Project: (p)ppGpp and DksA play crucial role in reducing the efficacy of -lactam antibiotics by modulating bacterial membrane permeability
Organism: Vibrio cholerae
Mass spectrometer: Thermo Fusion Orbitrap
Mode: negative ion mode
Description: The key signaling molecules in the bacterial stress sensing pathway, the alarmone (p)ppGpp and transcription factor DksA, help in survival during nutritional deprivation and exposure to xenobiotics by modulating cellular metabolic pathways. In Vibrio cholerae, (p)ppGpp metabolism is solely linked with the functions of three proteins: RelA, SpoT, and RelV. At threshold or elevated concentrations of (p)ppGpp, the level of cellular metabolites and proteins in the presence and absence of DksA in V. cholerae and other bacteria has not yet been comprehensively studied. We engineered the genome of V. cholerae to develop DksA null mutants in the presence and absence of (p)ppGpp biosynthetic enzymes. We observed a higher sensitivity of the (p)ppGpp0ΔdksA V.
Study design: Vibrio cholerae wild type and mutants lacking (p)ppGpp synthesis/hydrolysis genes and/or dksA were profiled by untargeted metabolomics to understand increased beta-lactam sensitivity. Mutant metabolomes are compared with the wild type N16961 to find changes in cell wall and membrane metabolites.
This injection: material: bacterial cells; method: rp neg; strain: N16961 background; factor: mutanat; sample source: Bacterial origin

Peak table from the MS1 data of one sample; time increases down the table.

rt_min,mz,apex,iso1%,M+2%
8.88,430.9285,1.2e4,-,-
8.88,347.0340,8.1e3,-,-
8.88,379.0401,8.1e3,-,-
8.88,299.0326,7.9e3,-,-
8.91,520.9104,2.7e4,-,-
8.91,365.0246,1.7e4,-,-
8.91,445.0317,1.4e4,-,-
8.91,355.0036,1.2e4,-,-
8.91,197.0031,1.2e4,-,-
8.91,396.9944,9.1e3,-,-
8.91,403.9997,8.1e3,-,-
8.94,268.9858,3.5e4,-,-
8.94,322.9773,2.7e4,-,-
8.94,343.0194,2.6e4,-,-
8.94,250.9950,2.5e4,-,-
8.94,94.9948,2.1e4,-,-
8.94,308.9164,1.8e4,-,-
8.94,235.0000,1.7e4,-,-
8.94,300.9024,1.4e4,-,-
8.94,229.0094,1.4e4,-,-
8.94,243.0062,1.4e4,-,-
8.94,92.9278,1.3e4,-,-
8.94,383.0512,1.2e4,-,-
8.94,578.8691,1.2e4,-,-
8.94,289.0281,1.0e4,-,-
8.94,477.0378,1.0e4,-,-
8.94,329.0232,9.9e3,-,-
8.94,91.0145,9.1e3,-,-
8.94,533.0253,7.9e3,-,-
8.97,419.0324,3.8e4,-,-
8.97,283.0014,3.3e4,-,-
8.97,362.9411,3.1e4,-,-
8.97,287.0125,3.1e4,-,-
8.97,315.0075,2.6e4,-,-
8.97,255.0062,2.4e4,-,-
8.97,254.9863,2.1e4,-,-
8.97,347.0136,1.9e4,-,-
8.97,220.9844,1.9e4,-,-
8.97,417.1557,1.8e4,-,-
8.97,301.0077,1.4e4,-,-
8.97,389.0252,1.3e4,-,-
8.97,571.2447,8.7e3,-,-
9.00,284.9968,3.9e4,-,-
9.00,433.0118,3.5e4,-,-
9.00,274.9924,3.1e4,-,-
9.00,286.9923,2.7e4,-,-
9.00,317.0230,2.0e4,-,-
9.00,270.9813,1.6e4,-,-
9.00,353.0245,1.6e4,-,-
9.00,359.9927,1.2e4,-,-
9.00,216.9372,1.0e4,-,-
9.00,376.9038,9.5e3,-,-
9.03,344.9962,2.9e4,-,-
9.03,318.9984,2.1e4,-,-
9.03,316.9869,1.8e4,-,-
9.03,582.8810,1.7e4,-,-
9.03,271.0176,1.4e4,-,-
9.03,352.9123,1.1e4,-,-
9.03,367.0401,1.0e4,-,-
9.03,406.0210,1.0e4,-,-
9.06,465.0178,3.7e4,-,-
9.06,343.0036,3.6e4,-,-
9.06,294.9536,3.0e4,-,-
9.06,307.0185,2.9e4,-,-
9.06,398.9900,2.0e4,-,-
9.06,463.0214,1.9e4,-,-
9.06,240.9288,1.9e4,-,-
9.06,429.0369,1.6e4,-,-
9.06,301.0281,1.2e4,-,-
9.06,415.0574,1.2e4,-,-
9.09,272.9968,3.4e4,-,-
9.09,374.9067,3.1e4,-,-
9.09,162.9823,2.8e4,-,-
9.09,481.0117,2.2e4,-,-
9.09,403.0211,1.9e4,-,-
9.09,293.0028,1.9e4,-,-
9.09,299.0123,1.8e4,-,-
9.09,236.9793,1.6e4,-,-
9.09,379.9312,1.4e4,-,-
9.09,331.0183,1.0e4,-,-
9.09,551.0161,9.9e3,-,-
9.12,332.9981,3.8e4,-,-
9.12,406.9956,3.0e4,-,-
9.12,335.0137,3.0e4,-,-
9.12,319.0186,2.7e4,-,-
9.12,312.9906,2.4e4,-,-
9.12,442.8941,2.3e4,-,-
9.12,348.9932,2.2e4,-,-
9.12,342.9837,2.0e4,-,-
9.12,214.9938,2.0e4,-,-
9.12,292.9827,1.9e4,-,-
9.12,510.8815,1.8e4,-,-
9.12,385.0309,1.3e4,-,-
9.15,258.9812,3.1e4,-,-
9.15,389.0057,3.1e4,-,-
9.15,439.0012,2.8e4,-,-
9.15,174.0020,2.7e4,-,-
9.15,367.0198,2.6e4,-,-
9.15,415.0213,2.4e4,-,-
9.15,447.0273,2.3e4,-,-
9.15,407.0142,2.0e4,-,-
9.15,588.8980,1.9e4,-,-
9.15,375.0257,1.6e4,-,-
9.15,160.9760,1.6e4,-,-
9.15,321.0142,1.6e4,-,-
9.15,101.9336,1.5e4,-,-
9.15,170.9442,1.4e4,-,-
9.15,461.0431,1.1e4,-,-
9.15,417.0368,1.0e4,-,-
9.15,583.0227,1.0e4,-,-
9.18,397.0103,3.1e4,-,-
9.18,296.9779,2.9e4,-,-
9.18,339.0048,2.8e4,-,-
9.18,421.0111,2.4e4,-,-
9.18,433.0480,2.3e4,-,-
9.18,399.0261,2.2e4,-,-
9.18,448.9871,1.9e4,-,-
9.18,313.0085,1.8e4,-,-
9.18,327.0073,1.5e4,-,-
9.18,339.0247,1.5e4,-,-
9.18,381.0355,1.3e4,-,-
9.21,426.9824,3.7e4,-,-
9.21,317.0029,3.7e4,-,-
9.21,463.1612,2.9e4,-,-
9.21,497.0241,2.9e4,-,-
9.21,404.9806,2.3e4,-,-
9.21,383.0147,2.0e4,-,-
9.21,178.9937,1.6e4,-,-
9.21,427.0212,1.6e4,-,-
9.21,413.0417,1.1e4,-,-
9.24,365.0041,3.2e4,-,-
9.24,436.9868,2.8e4,-,-
9.24,445.0114,2.2e4,-,-
9.24,359.0129,1.7e4,-,-
9.24,295.0019,1.6e4,-,-
9.24,320.9778,1.5e4,-,-
9.24,243.0062,1.2e4,-,-
9.24,449.0427,1.1e4,-,-
9.26,417.0169,3.9e4,-,-
9.26,420.9917,3.8e4,-,-
9.26,357.0154,2.9e4,-,-
9.26,431.0323,2.4e4,-,-
9.26,394.8910,2.1e4,-,-
9.26,479.0335,1.9e4,-,-
9.26,366.9837,1.7e4,-,-
9.26,465.0543,1.5e4,-,-
9.26,873.4910,1.4e4,-,-
9.26,99.9256,1.4e4,-,-
9.26,327.0242,9.7e3,-,-
9.29,302.9874,3.7e4,-,-
9.29,382.9948,3.6e4,-,-
9.29,515.0145,3.4e4,-,-
9.29,533.0417,3.3e4,-,-
9.29,393.0162,3.1e4,-,-
9.29,290.9874,2.8e4,-,-
9.29,453.0175,2.7e4,-,-
9.29,483.0448,2.5e4,-,-
9.29,349.0089,2.0e4,-,-
9.29,368.9984,1.9e4,-,-
9.29,310.9933,1.9e4,-,-
9.29,511.0396,1.7e4,-,-
9.29,425.0226,1.6e4,-,-
9.29,330.9824,1.5e4,-,-
9.29,527.0346,1.3e4,-,-
9.32,377.0040,2.6e4,-,-
9.32,345.0147,1.9e4,-,-
9.32,312.9920,1.9e4,-,-
9.32,299.9193,1.6e4,-,-
9.32,492.9934,1.2e4,-,-
9.32,484.9882,1.1e4,-,-
9.32,91.0143,1.1e4,-,-
9.35,334.9934,3.9e4,-,-
9.35,415.0011,3.8e4,-,-
9.35,499.0198,3.7e4,-,-
9.35,533.0050,3.5e4,-,-
9.35,449.0230,3.3e4,-,-
9.35,468.9928,3.3e4,-,-
9.35,447.0072,3.3e4,-,-
9.35,394.9945,3.2e4,-,-
9.35,400.9854,3.2e4,-,-
9.35,429.0166,2.9e4,-,-
9.35,463.0019,2.7e4,-,-
9.35,481.0291,2.6e4,-,-
9.35,363.0055,2.5e4,-,-
9.35,366.9994,2.4e4,-,-
9.35,387.0059,2.4e4,-,-
9.35,443.0132,2.3e4,-,-
9.35,409.0105,2.3e4,-,-
9.35,480.9926,2.0e4,-,-
9.35,381.0151,2.0e4,-,-
9.35,369.0151,2.0e4,-,-
9.35,515.0509,1.9e4,-,-
9.35,411.0261,1.8e4,-,-
9.35,379.0197,1.8e4,-,-
9.35,509.0235,1.7e4,-,-
9.35,457.0289,1.7e4,-,-
9.35,493.0292,1.5e4,-,-
9.35,577.0316,1.4e4,-,-
9.35,286.9762,1.4e4,-,-
9.35,391.0200,1.4e4,-,-
9.35,180.8996,1.3e4,-,-
9.35,114.9897,1.3e4,-,-
9.35,308.9779,1.2e4,-,-
9.35,416.9808,1.2e4,-,-
9.35,363.0246,1.2e4,-,-
9.35,162.9987,1.1e4,-,-
9.38,375.0059,3.8e4,-,-
9.38,471.0079,3.4e4,-,-
9.38,547.0207,3.1e4,-,-
9.38,424.9862,2.5e4,-,-
9.38,392.9805,2.4e4,-,-
9.38,529.0300,2.3e4,-,-
9.38,467.0333,2.2e4,-,-
9.38,258.9160,1.7e4,-,-
9.38,435.0271,1.7e4,-,-
9.38,280.9858,1.6e4,-,-
9.38,454.9776,1.5e4,-,-
9.38,389.0215,1.2e4,-,-
9.44,344.9791,2.1e4,-,-
9.47,364.9849,2.7e4,-,-
9.47,331.0016,2.2e4,-,-
9.47,362.9879,2.1e4,-,-
9.50,428.9972,3.2e4,-,-
9.50,401.0215,2.0e4,-,-
9.50,421.0284,1.5e4,-,-
9.50,413.0214,1.5e4,-,-
9.50,499.0396,1.3e4,-,-
9.50,342.9795,1.3e4,-,-
9.53,597.0177,3.7e4,-,-
9.53,321.2107,3.1e4,-,-
9.53,579.0270,3.0e4,-,-
9.53,518.9898,2.8e4,-,-
9.53,461.0039,2.7e4,-,-
9.53,512.9984,2.4e4,-,-
9.53,486.9836,2.0e4,-,-
9.53,438.9826,2.0e4,-,-
9.56,388.9856,3.8e4,-,-
9.56,565.0478,3.1e4,-,-
9.56,368.9793,3.0e4,-,-
9.56,550.9958,3.0e4,-,-
9.56,380.9962,3.0e4,-,-
9.56,384.9900,2.6e4,-,-
9.56,485.0241,2.5e4,-,-
9.56,395.0136,1.7e4,-,-
9.56,441.0163,1.6e4,-,-
9.56,489.0353,1.4e4,-,-
9.59,432.9917,3.8e4,-,-
9.59,354.2191,3.7e4,-,-
9.59,470.9886,3.6e4,-,-
9.59,399.0058,3.4e4,-,-
9.59,488.9983,3.4e4,-,-
9.59,497.0044,3.0e4,-,-
9.59,479.0135,2.9e4,-,-
9.59,475.0195,2.7e4,-,-
9.59,559.0207,2.1e4,-,-
9.59,439.0190,2.0e4,-,-
9.59,547.0573,1.8e4,-,-
9.59,433.0280,1.7e4,-,-
9.59,336.9731,1.6e4,-,-
9.59,495.0448,1.4e4,-,-
9.62,356.9793,3.9e4,-,-
9.62,449.1501,3.9e4,-,-
9.62,419.0123,3.8e4,-,-
9.62,464.9979,3.7e4,-,-
9.62,411.0068,3.5e4,-,-
9.62,352.9841,3.4e4,-,-
9.62,531.0260,3.4e4,-,-
9.62,514.9950,3.2e4,-,-
9.62,404.9966,3.1e4,-,-
9.62,449.0029,3.1e4,-,-
9.62,493.0101,3.0e4,-,-
9.62,561.0168,2.9e4,-,-
9.62,450.9824,2.8e4,-,-
9.62,456.9915,2.8e4,-,-
9.62,451.0186,2.7e4,-,-
9.62,511.0198,2.6e4,-,-
9.62,444.9916,2.6e4,-,-
9.62,553.0115,2.5e4,-,-
9.62,478.9943,2.5e4,-,-
9.62,527.0140,2.5e4,-,-
9.62,577.0114,2.4e4,-,-
9.62,427.0009,2.3e4,-,-
9.62,571.0016,2.3e4,-,-
9.62,513.0353,2.3e4,-,-
9.62,541.0299,2.2e4,-,-
9.62,476.9977,2.2e4,-,-
9.62,585.0178,2.2e4,-,-
9.62,545.0416,2.1e4,-,-
9.62,320.9779,2.1e4,-,-
9.62,378.9828,2.0e4,-,-
9.62,461.0229,2.0e4,-,-
9.62,595.0218,1.9e4,-,-
9.62,613.0122,1.8e4,-,-
9.62,160.8419,1.6e4,-,-
9.62,593.0425,1.6e4,-,-
9.62,418.9761,1.6e4,-,-
9.62,631.0025,1.5e4,-,-
9.62,498.9840,1.4e4,-,-
9.65,581.0229,3.8e4,-,-
9.65,457.0094,3.4e4,-,-
9.65,683.0325,3.3e4,-,-
9.65,615.0448,3.3e4,-,-
9.65,529.0106,3.2e4,-,-
9.65,583.0022,3.1e4,-,-
9.65,565.0114,3.1e4,-,-
9.65,701.0232,3.0e4,-,-
9.65,348.9901,2.6e4,-,-
9.65,413.0044,2.6e4,-,-
9.65,412.9853,2.6e4,-,-
9.65,503.0145,2.6e4,-,-
9.65,600.9928,2.6e4,-,-
9.65,509.0042,2.6e4,-,-
9.65,521.0049,2.6e4,-,-
9.65,520.9857,2.5e4,-,-
9.65,825.4706,2.3e4,-,-
9.65,661.0302,2.3e4,-,-
9.65,425.0045,2.2e4,-,-
9.65,491.0134,2.2e4,-,-
9.65,647.0511,2.1e4,-,-
9.65,611.0333,2.1e4,-,-
9.65,442.9952,2.1e4,-,-
9.65,517.0300,2.0e4,-,-
9.65,679.0569,2.0e4,-,-
9.65,326.9035,2.0e4,-,-
9.65,476.9795,2.0e4,-,-
9.65,523.0195,2.0e4,-,-
9.65,567.0268,1.9e4,-,-
9.65,577.0475,1.9e4,-,-
9.65,530.9892,1.7e4,-,-
9.65,462.9824,1.7e4,-,-
9.65,729.0178,1.6e4,-,-
9.65,473.0230,1.6e4,-,-
9.65,571.0386,1.5e4,-,-
9.65,525.0355,1.5e4,-,-
9.65,543.0457,1.4e4,-,-
9.65,598.9968,1.4e4,-,-
9.65,746.4532,1.3e4,-,-
9.68,416.9965,3.7e4,-,-
9.68,508.9855,3.7e4,-,-
9.68,547.0014,3.4e4,-,-
9.68,615.0084,3.3e4,-,-
9.68,631.0200,3.2e4,-,-
9.68,632.9989,3.2e4,-,-
9.68,665.0417,3.2e4,-,-
9.68,563.0321,3.1e4,-,-
9.68,414.9818,2.7e4,-,-
9.68,495.0077,2.6e4,-,-
9.68,679.0208,2.5e4,-,-
9.68,561.0363,2.5e4,-,-
9.68,431.0120,2.5e4,-,-
9.68,543.0262,2.2e4,-,-
9.68,593.0234,2.2e4,-,-
9.68,693.0365,2.0e4,-,-
9.68,568.9866,2.0e4,-,-
9.68,627.0450,1.8e4,-,-
9.68,477.0170,1.8e4,-,-
9.68,580.9871,1.7e4,-,-
9.68,620.9985,1.7e4,-,-
9.68,644.9988,1.5e4,-,-
9.68,579.0636,1.4e4,-,-
9.68,483.0263,1.4e4,-,-
9.68,682.9964,1.3e4,-,-
9.71,482.9886,3.4e4,-,-
9.71,469.0092,3.3e4,-,-
9.71,525.0165,3.0e4,-,-
9.71,645.0357,2.3e4,-,-
9.71,501.0162,2.3e4,-,-
9.71,459.0073,2.3e4,-,-
9.71,507.0259,2.1e4,-,-
9.71,532.9859,2.0e4,-,-
9.71,711.0273,1.9e4,-,-
9.71,617.0239,1.9e4,-,-
9.71,515.0312,1.8e4,-,-
9.71,549.0364,1.8e4,-,-
9.71,474.9826,1.7e4,-,-
9.71,471.0248,1.7e4,-,-
9.71,643.0395,1.7e4,-,-
9.71,641.0237,1.6e4,-,-
9.71,645.0181,1.6e4,-,-
9.71,573.0171,1.6e4,-,-
9.71,402.9808,1.5e4,-,-
9.71,460.9862,1.4e4,-,-
9.74,454.9937,3.9e4,-,-
9.74,579.0076,3.4e4,-,-
9.74,511.0007,3.2e4,-,-
9.74,526.9949,2.6e4,-,-
9.74,595.0385,2.5e4,-,-
9.74,513.0161,2.5e4,-,-
9.74,446.9878,2.4e4,-,-
9.74,629.0240,2.4e4,-,-
9.74,533.0222,2.3e4,-,-
9.74,488.9796,2.0e4,-,-
9.74,494.9886,1.9e4,-,-
9.74,581.0425,1.9e4,-,-
9.74,539.0325,1.9e4,-,-
9.74,625.0291,1.9e4,-,-
9.74,495.0271,1.7e4,-,-
9.74,162.8390,1.4e4,-,-
9.74,527.0314,1.4e4,-,-
9.74,570.9829,1.4e4,-,-
